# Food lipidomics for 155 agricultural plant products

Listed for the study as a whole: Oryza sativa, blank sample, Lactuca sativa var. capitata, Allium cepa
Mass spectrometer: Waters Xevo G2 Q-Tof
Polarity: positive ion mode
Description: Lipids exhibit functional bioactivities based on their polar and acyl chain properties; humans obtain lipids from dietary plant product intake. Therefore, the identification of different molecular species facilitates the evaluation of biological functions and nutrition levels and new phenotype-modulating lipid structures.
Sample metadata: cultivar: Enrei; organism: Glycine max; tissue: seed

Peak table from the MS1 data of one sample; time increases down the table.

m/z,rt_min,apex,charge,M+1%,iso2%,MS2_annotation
968.823,8.64,4.4e3,1,67,44,
954.815,8.64,2.4e3,-,-,-,
924.797,8.67,2.1e5,1,63,25,C59H106NO6+
822.751,8.67,5.1e4,1,57,15,
972.844,8.67,4.1e3,-,-,-,
886.781,8.71,3.2e5,1,62,20,TG 53:4; C56H100O6 [M+NH4]+
973.854,8.71,5.0e3,-,-,-,
391.286,8.71,3.4e3,-,-,-,
972.822,8.71,3.1e3,-,-,-,
889.792,8.74,7.0e4,1,55,22,
912.795,8.74,5.4e4,1,68,-,
964.851,8.74,4.5e3,-,-,-,
919.805,8.74,3.9e3,-,-,-,
848.766,8.78,2.7e6,1,57,17,TG 50:2; C53H98O6 [M+NH4]+
575.503,8.78,3.8e3,-,-,-,
965.652,8.78,3.4e3,-,-,-,
874.782,8.82,5.3e6,1,72,22,
875.663,8.82,9.1e4,-,-,-,
915.808,8.82,8.0e4,1,64,20,C57H107N2O6+
875.338,8.82,9.5e3,-,-,-,
875.023,8.82,8.7e3,-,-,-,
876.015,8.82,3.6e3,-,-,-,
945.832,8.82,2.8e3,1,35,19,
1005.888,8.82,2.6e3,-,-,-,
874.428,8.85,5.7e3,-,-,-,
883.785,8.89,4.8e3,-,-,-,
601.516,8.89,3.9e3,-,-,-,
900.799,8.92,5.7e6,1,76,25,
901.171,8.92,1.8e5,2,55,-,
902.170,8.92,1.5e5,-,-,-,
903.159,8.92,1.1e5,-,-,-,
941.823,8.92,9.2e4,1,66,21,
902.676,8.92,8.2e4,-,-,-,
901.939,8.92,7.1e4,-,-,-,
904.144,8.92,5.6e4,-,-,-,
903.399,8.92,5.4e4,-,-,-,
904.384,8.92,3.5e4,-,-,-,
904.636,8.92,1.7e4,-,-,-,
900.547,8.92,1.5e4,-,-,-,
905.367,8.92,4.3e3,-,-,-,
